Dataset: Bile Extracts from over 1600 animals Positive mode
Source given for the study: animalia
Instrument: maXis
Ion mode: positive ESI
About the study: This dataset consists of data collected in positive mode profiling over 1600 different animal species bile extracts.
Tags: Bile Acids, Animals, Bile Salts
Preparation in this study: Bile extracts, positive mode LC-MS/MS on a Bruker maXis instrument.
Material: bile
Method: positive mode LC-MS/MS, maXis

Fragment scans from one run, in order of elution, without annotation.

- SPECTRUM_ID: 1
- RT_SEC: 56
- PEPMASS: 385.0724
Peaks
124.0753/4
148.1118/6
164.0390/4
174.0903/17
175.0986/5
199.0301/14
199.9852/6
212.1458/13
212.9955/4
214.1116/5
214.1569/24
215.1523/5
252.0802/4
258.1430/15
262.9870/4
282.0043/16
284.0417/6
292.9695/4
297.8221/3
299.9261/5
300.0170/100
301.0270/12
302.0338/10
304.0087/5
304.0479/5
317.9672/6
318.0276/48
319.0303/9
320.0327/9
326.0693/8
327.0704/8
328.0733/4
336.0401/8
343.1550/5
383.1396/12
383.1644/9

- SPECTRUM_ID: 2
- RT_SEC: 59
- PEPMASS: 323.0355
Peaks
163.0026/7
172.0055/3
181.0127/10
199.0254/24
199.9881/5
200.0260/3
200.9713/4
209.0401/6
236.9859/3
264.0017/4
273.0097/6
282.0085/27
290.0064/4
291.0233/5
299.9299/4
300.0192/100
301.0250/14
302.0144/6
302.0517/3
317.9597/4
318.0303/61
319.0390/11
320.0371/4

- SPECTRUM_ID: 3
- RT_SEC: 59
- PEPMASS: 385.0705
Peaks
126.0233/10
140.0682/5
146.0958/7
148.1073/8
174.0931/36
176.1144/6
183.0251/6
199.0292/19
209.0540/6
212.1419/22
214.1589/43
215.1672/5
228.0450/6
230.1453/7
240.1299/6
258.1438/34
264.0004/7
282.0089/21
291.0117/7
296.0499/5
299.9362/6
300.0183/100
301.0233/7
302.0282/10
302.0590/11
304.0088/15
317.9845/13
318.0319/60
320.0550/11
322.0232/5
327.0791/18
336.0301/9
341.0491/6
344.0310/8
344.0731/12
383.1615/26

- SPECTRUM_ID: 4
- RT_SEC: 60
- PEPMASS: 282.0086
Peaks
107.0555/17
109.0612/13
135.1134/10
136.0613/32
149.0172/11
162.0391/24
162.0955/15
163.9697/12
172.0023/12
180.9600/15
181.0122/55
181.0626/13
183.0522/16
191.0396/13
196.0984/14
199.0235/100
200.0285/13
200.9759/19
205.0440/10
209.0421/28
210.0449/12
217.0348/16
217.0837/14
218.0001/19
218.0469/12
227.0390/17
227.0665/17
235.9693/14
236.0542/11
241.1246/12
246.0842/10
255.0039/11
263.9976/16
273.0167/18
280.0905/11
282.0045/74

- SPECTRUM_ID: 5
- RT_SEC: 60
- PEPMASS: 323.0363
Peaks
163.0072/10
172.0065/6
181.0147/11
199.0249/38
199.9869/5
209.0432/5
218.0421/3
227.0603/6
236.0664/3
263.9759/3
282.0093/24
283.0109/4
289.9974/7
291.0156/9
299.9409/3
300.0186/100
301.0246/9
302.0310/5
302.0567/7
318.0302/68
319.0332/8
320.0435/5

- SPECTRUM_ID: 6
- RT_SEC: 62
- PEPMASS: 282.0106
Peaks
95.0710/7
98.0684/9
105.0670/7
107.0598/8
131.0455/8
136.0625/52
152.0711/9
157.0835/7
162.0434/16
163.0038/10
181.0170/55
183.0434/8
199.0253/100
199.9402/9
199.9723/8
199.9963/14
200.9692/9
201.0708/13
209.0416/18
211.0293/10
216.9657/7
217.9931/15
222.0439/14
224.0012/13
224.0557/10
227.0609/13
231.0007/7
236.9771/9
254.9854/8
263.9465/9
263.9950/13
264.9982/7
273.0082/23
282.0081/81

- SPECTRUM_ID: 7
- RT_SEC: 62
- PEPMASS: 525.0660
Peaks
141.0949/5
148.0044/6
181.0147/8
211.0974/5
246.0811/6
271.9974/5
282.0031/29
283.9802/5
289.9999/6
291.0233/6
292.0155/6
294.0690/6
299.9635/6
300.0214/100
300.1078/6
301.0212/12
302.0180/6
303.0491/6
306.9846/8
309.8677/6
317.9327/8
318.0313/75
319.0299/16
322.0274/5
325.0288/6
332.0832/5
341.0325/16
353.0228/5
407.0251/37
408.0117/10
409.0190/10
412.9741/6
425.0231/11
457.1746/5
470.0419/5
525.0604/8

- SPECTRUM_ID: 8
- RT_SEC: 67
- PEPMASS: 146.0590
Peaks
104.0467/10
117.0570/12
118.0354/6
118.0616/7
120.0648/4
128.0466/7
139.9790/4
146.0578/100

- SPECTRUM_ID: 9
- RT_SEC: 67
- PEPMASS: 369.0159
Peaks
136.0600/12
149.0253/5
163.0751/9
196.0693/8
248.0080/6
252.1143/7
264.0006/7
282.0118/21
284.0120/8
288.9853/6
299.9467/8
300.0248/82
301.0279/8
302.0164/15
302.0562/8
312.0747/6
317.9710/13
318.0318/100
321.0190/7
324.0230/6
339.1574/7
341.0339/10
341.2282/6
361.0073/5

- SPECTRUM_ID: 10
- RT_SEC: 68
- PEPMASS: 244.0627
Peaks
108.0089/32
119.0474/4
126.0198/100
128.0146/13
154.0790/3
162.0852/4
165.0966/4

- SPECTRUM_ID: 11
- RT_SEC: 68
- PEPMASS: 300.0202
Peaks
129.0400/5
149.0263/7
159.0375/5
162.0829/6
163.0110/7
170.0975/6
181.0149/14
187.0786/5
193.0853/6
195.0370/5
199.0293/30
199.9880/11
201.0838/5
208.9689/6
209.0532/5
213.0345/4
215.0132/5
218.0065/5
218.0958/5
222.0452/5
223.0942/6
227.0659/5
235.1002/6
257.0251/6
263.9986/6
265.0319/5
273.0065/5
280.0379/5
280.0721/8
281.9687/6
282.0071/13
289.9975/5
291.0057/9
295.9865/5
296.0466/5
300.0196/100

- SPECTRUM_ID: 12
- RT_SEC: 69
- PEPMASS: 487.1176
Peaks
126.0204/100
128.0113/4
148.0088/3
244.0627/21
245.0699/6
269.9986/4
300.0012/5
300.0285/8
301.0303/5
302.0149/3
313.0042/3
318.0317/15

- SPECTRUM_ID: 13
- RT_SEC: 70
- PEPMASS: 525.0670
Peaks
126.0225/3
266.0375/3
281.9631/4
282.0070/25
299.9389/4
300.0184/100
301.0273/5
302.0151/4
303.0312/4
317.9577/3
318.0298/86
319.0331/13
320.0366/5
323.0205/4
406.9577/4
407.0241/34
408.0013/4
408.0309/7
409.0265/7
409.0665/6

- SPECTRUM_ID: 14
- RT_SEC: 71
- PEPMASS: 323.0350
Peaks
163.0025/4
172.0072/4
181.0145/13
199.0262/30
209.0487/5
263.9979/3
273.0059/3
282.0093/20
290.0008/5
291.0182/7
299.9628/5
300.0195/100
301.0223/11
302.0197/7
318.0304/72
319.0337/6
320.0262/4
323.0396/4

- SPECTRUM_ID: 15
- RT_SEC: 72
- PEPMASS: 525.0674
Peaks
126.0190/7
148.0008/5
162.0902/3
199.0280/4
266.0442/5
282.0102/20
283.0261/3
299.9576/6
300.0209/100
300.9890/3
301.0170/12
301.9844/4
302.0157/7
317.9419/4
318.0291/77
319.0341/8
320.0261/5
323.0341/7
336.0400/7
341.0535/4
406.9439/4
407.0213/45
408.0249/7
409.0236/6
410.0656/3

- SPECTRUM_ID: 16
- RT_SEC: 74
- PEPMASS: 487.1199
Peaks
126.0202/100
127.0220/4
128.0172/6
175.0554/3
217.0929/4
224.0979/3
244.0653/16
245.0625/6
262.7048/4
280.0962/3
282.0132/4
293.0011/3
299.9269/3
299.9680/4
300.0210/19
301.0231/3
318.0033/5
318.0379/4
326.0181/3
330.1162/3
350.9368/3
411.0374/3

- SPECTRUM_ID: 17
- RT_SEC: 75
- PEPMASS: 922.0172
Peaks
244.0515/3
487.0752/3
546.9984/6
547.0560/14
549.0443/4
587.6629/3
789.9941/6
790.9877/3
806.1060/3
807.0864/4
831.1651/4
922.0189/100

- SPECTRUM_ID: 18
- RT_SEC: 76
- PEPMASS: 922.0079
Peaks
189.0857/4
469.0395/4
547.0416/13
548.0519/6
555.5391/5
625.0333/4
677.9606/5
721.5353/4
782.9835/4
840.0612/6
922.0156/100

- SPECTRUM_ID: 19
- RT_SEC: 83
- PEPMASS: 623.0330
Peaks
204.9752/3
247.9309/4
269.9421/5
287.9429/4
289.9441/8
291.9347/3
329.9558/4
331.9511/11
332.9402/3
333.9539/4
351.9589/9
353.9514/6
371.9649/3
391.9686/4
393.9684/22
395.9688/3
411.9760/4
413.9785/14
415.9747/15
416.9596/4
455.9872/22
457.9788/6
475.9938/21
477.9904/37
478.9940/3
540.0061/100
541.0107/12
558.0146/32
623.0333/90

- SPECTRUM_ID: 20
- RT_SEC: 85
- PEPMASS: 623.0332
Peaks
125.9918/4
204.9706/4
269.9368/4
287.9466/4
289.9365/7
290.9301/5
291.9349/4
309.9523/4
329.9568/5
331.9506/11
333.9390/3
351.9572/8
352.9398/4
353.9495/5
373.9650/5
393.9651/20
395.9688/4
413.9809/15
415.9666/13
416.9653/5
455.9823/17
457.9657/4
475.9963/18
476.9930/4
477.9917/33
478.9866/5
540.0057/92
541.0049/13
558.0182/33
559.0233/6
623.0307/100

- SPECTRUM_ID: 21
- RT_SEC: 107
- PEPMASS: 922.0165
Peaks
339.9251/4
446.0344/6
473.8452/4
621.9709/4
790.0091/5
922.0177/100

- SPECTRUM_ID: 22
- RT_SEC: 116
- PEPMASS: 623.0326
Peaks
125.9915/6
204.9725/4
245.9335/5
269.9392/5
274.9311/4
287.9489/5
289.9439/9
290.9262/6
291.9391/6
309.9506/4
311.9484/6
329.9597/6
331.9535/15
333.9481/6
351.9574/9
352.9373/4
353.9530/9
371.9669/4
373.9646/4
391.9728/4
393.9662/20
395.9648/6
411.9738/5
413.9747/15
415.9696/15
455.9861/21
457.9820/7
475.9943/26
477.9891/46
478.9846/5
494.0036/4
540.0056/100
541.0099/13
558.0172/37
623.0333/84

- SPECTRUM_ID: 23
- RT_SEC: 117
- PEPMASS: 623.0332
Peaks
125.9891/4
245.9355/5
269.9352/4
274.9314/4
287.9409/5
289.9406/7
290.9258/5
291.9365/5
292.9238/3
311.9443/4
329.9506/5
331.9573/13
333.9508/6
349.9681/5
351.9576/9
353.9529/6
354.9416/4
371.9752/3
373.9701/3
391.9726/4
393.9688/24
395.9592/6
411.9784/4
413.9756/19
414.9687/5
415.9680/13
455.9876/22
457.9835/10
475.9937/25
477.9917/35
478.9928/4
540.0079/100
541.0140/15
558.0161/37
559.0203/4
623.0302/78

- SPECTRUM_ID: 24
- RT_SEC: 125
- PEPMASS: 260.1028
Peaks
107.0410/5
113.0223/4
130.0612/6
133.0672/4
135.0368/4
145.0416/4
145.0738/25
152.1060/6
155.0430/15
155.0565/21
156.0647/6
159.0898/5
172.0673/7
172.0861/10
173.0738/14
183.0536/27
184.0565/16
195.0563/4
201.0125/6
201.0623/100
202.0669/6
250.9697/4

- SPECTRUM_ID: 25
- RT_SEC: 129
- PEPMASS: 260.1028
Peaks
131.0587/5
145.0766/31
155.0300/6
155.0588/40
156.0659/9
157.0724/15
159.0905/5
162.0938/5
171.0542/8
173.0699/16
175.0955/5
183.0531/67
184.0636/7
199.0683/9
201.0632/100
202.0662/21
215.0728/5

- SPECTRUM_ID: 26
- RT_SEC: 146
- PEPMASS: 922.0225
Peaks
191.0550/6
289.1074/8
307.1034/20
340.0706/5
351.0311/5
351.0851/21
352.0940/5
354.0866/4
357.0799/5
378.0506/4
394.0703/5
789.9583/5
922.0104/100

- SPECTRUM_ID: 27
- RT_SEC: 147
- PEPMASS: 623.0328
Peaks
189.0902/4
267.9404/3
289.9363/4
290.9285/5
291.9404/5
307.1104/6
329.9603/4
331.9542/12
333.9475/3
351.9600/6
352.9402/4
354.9435/3
373.9633/3
391.9753/4
393.9711/21
413.9757/15
415.9713/15
416.9754/4
455.9868/19
457.9825/5
475.9927/16
476.9960/5
477.9899/38
478.9817/5
540.0059/93
541.0065/15
558.0166/33
559.0250/3
623.0331/100

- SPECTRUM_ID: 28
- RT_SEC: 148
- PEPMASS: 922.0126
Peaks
149.0971/3
289.1128/4
307.1167/8
314.0864/4
314.1126/5
329.1175/3
350.0705/5
351.0367/3
351.0779/21
351.1331/4
352.0268/4
352.0518/4
352.0816/9
358.0373/6
370.1306/4
394.0977/6
635.1379/3
638.1738/4
922.0179/100

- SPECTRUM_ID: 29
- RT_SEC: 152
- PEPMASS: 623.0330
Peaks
189.0871/8
245.9380/3
274.9360/3
287.9481/4
289.9430/7
290.9202/4
291.9388/4
307.1132/11
311.9469/4
331.9502/11
351.9618/9
352.9435/4
353.9547/6
373.9646/4
393.9702/18
395.9659/4
411.9831/4
413.9747/12
415.9718/12
455.9885/18
457.9807/7
475.9923/19
477.9908/34
478.9958/7
539.8618/3
540.0046/91
541.0063/10
558.0185/30
623.0343/100

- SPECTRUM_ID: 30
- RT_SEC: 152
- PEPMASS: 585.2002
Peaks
175.1065/3
189.0912/12
203.1079/32
204.1129/4
205.1180/6
207.1050/7
221.1177/17
231.0985/16
245.1147/9
249.1107/100
250.1149/17
267.1213/49
268.1270/7
285.1277/8
289.1032/27
290.1053/5
301.0698/41
302.0781/12
303.0620/5
307.0495/3
307.1138/83
308.1155/23
558.0270/3

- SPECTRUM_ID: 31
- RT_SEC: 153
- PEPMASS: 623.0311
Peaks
125.9901/6
189.0890/5
204.9729/4
269.9360/7
287.9422/4
289.9430/10
290.9269/4
291.9362/4
307.1133/8
309.9494/3
329.9565/4
331.9476/13
333.9495/4
336.0853/4
349.9588/4
351.9553/8
352.9448/5
353.9542/5
373.9623/5
391.9732/4
393.9720/20
395.9676/6
411.9757/4
413.9762/17
415.9700/14
455.9853/23
457.9817/9
475.9920/25
477.0034/4
477.9873/37
478.9829/6
540.0052/100
541.0131/11
558.0128/31
559.0145/4
623.0330/91

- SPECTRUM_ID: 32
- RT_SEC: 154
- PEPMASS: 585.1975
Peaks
189.0585/4
189.0875/9
201.0632/3
203.1051/15
204.1135/4
205.0999/4
205.1244/6
221.1174/12
231.1005/13
232.0982/3
245.1117/4
249.1100/100
250.1149/15
267.1225/37
268.1202/5
285.1314/6
289.1051/10
301.0720/22
302.0805/4
307.1111/39
308.1157/10

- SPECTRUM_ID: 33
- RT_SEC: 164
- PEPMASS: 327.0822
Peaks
126.0211/3
131.0555/4
134.0368/4
145.0686/3
147.0862/9
149.0955/3
162.0738/4
165.0220/13
173.0714/9
175.0883/6
182.0482/100
183.0467/6
184.0461/3
191.0796/99
192.0834/12
207.9864/4
208.0276/86
209.0335/13
210.0175/4
233.0382/6
233.0881/6
233.1259/3
251.0463/7
307.1326/3

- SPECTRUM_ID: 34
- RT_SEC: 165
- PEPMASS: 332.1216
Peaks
135.0811/12
181.0738/7
189.0871/5
199.0859/9
209.0700/38
210.0700/5
211.0901/4
217.0906/3
227.0817/28
254.9949/3
255.0735/100
256.0773/25
273.0835/21
274.0835/6

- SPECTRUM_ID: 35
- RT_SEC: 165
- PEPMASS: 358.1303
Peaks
105.0681/5
119.0865/6
121.1061/4
123.0767/6
143.0853/5
145.0935/7
146.0928/7
147.0780/11
147.9705/5
149.0932/100
155.0502/5
163.0723/9
172.1021/5
173.1020/8
174.1048/6
175.0676/14
175.1062/4
176.0841/8
187.1096/8
188.1184/6
191.1048/100
192.1102/15
193.1171/5
205.1210/30
206.1270/6
207.1276/4
215.1045/5
233.1021/6
233.1235/10
258.0791/6
283.0840/4
283.1096/8
288.0894/6
300.0845/26
301.0955/5
302.0875/7

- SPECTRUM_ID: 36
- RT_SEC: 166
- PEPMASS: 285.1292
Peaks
105.0726/3
129.0691/3
133.0977/4
142.0705/2
143.0876/5
145.0987/3
147.0805/2
147.1182/2
157.1000/5
158.0992/2
159.1184/2
160.0868/2
161.0914/5
162.1003/2
173.1014/2
175.1091/26
176.1129/4
177.0900/4
185.0691/2
185.0960/6
189.0889/14
201.0795/2
201.1014/2
203.1073/18
204.0964/2
204.1135/3
205.1170/3
207.0730/2
207.1003/7
208.0996/2
219.0991/5
221.1151/14
229.0944/4
231.1006/4
249.1017/2
285.1293/100

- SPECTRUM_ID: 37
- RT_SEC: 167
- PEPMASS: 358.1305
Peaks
119.0780/5
123.0823/3
126.0176/4
133.0540/4
135.0759/11
147.0793/10
147.1042/4
148.0056/3
148.0869/3
149.0945/100
150.0713/4
150.0977/17
159.1188/8
162.0968/3
163.0733/4
163.1093/13
173.0933/11
175.0764/20
175.1087/14
180.0949/3
187.1092/6
189.0976/3
191.1048/100
192.1101/16
193.0871/4
193.1222/7
205.1209/32
206.1212/7
207.1308/3
215.1047/10
233.1107/12
251.0734/3
277.0867/4
300.0956/18
301.0923/7
340.1084/6

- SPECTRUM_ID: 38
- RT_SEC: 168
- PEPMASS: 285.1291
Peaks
105.0673/2
107.0492/2
107.0871/1
119.0844/2
128.0623/1
131.0823/1
133.0625/1
133.0965/1
135.0778/2
135.1013/1
143.0826/5
145.0819/1
145.1031/2
147.0803/1
147.1152/3
157.1000/3
161.0918/5
173.1085/2
175.1103/28
176.1130/3
185.0918/3
186.0798/1
189.0891/8
203.0618/2
203.1038/15
204.1137/3
205.1621/2
207.0521/3
207.1022/10
219.1002/5
221.1185/8
223.0873/4
229.0895/2
231.1039/3
269.0955/1
285.1289/100

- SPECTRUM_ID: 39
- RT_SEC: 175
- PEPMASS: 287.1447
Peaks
133.1013/4
157.1022/4
161.0935/5
175.1108/100
176.1124/15
183.0889/4
185.1025/7
201.1012/7
203.1050/35
204.1091/6
211.0872/4
229.0962/52
230.0983/7
287.1443/71

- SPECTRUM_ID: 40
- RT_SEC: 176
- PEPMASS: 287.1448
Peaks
135.0768/2
137.0856/1
147.0781/1
147.1091/1
157.0986/2
160.0845/1
160.1219/1
173.1003/1
175.0489/1
175.1112/27
176.1137/5
185.1028/2
186.0891/1
195.0912/2
196.1009/1
197.1089/1
199.0895/1
201.0584/1
201.1042/2
203.0575/1
203.1071/7
204.1092/2
213.0951/2
215.0586/1
223.0870/1
226.1391/2
229.0935/10
230.1032/1
231.1031/1
233.0682/2
241.0587/1
241.0983/3
242.1021/1
269.0840/1
285.1366/1
287.1454/100
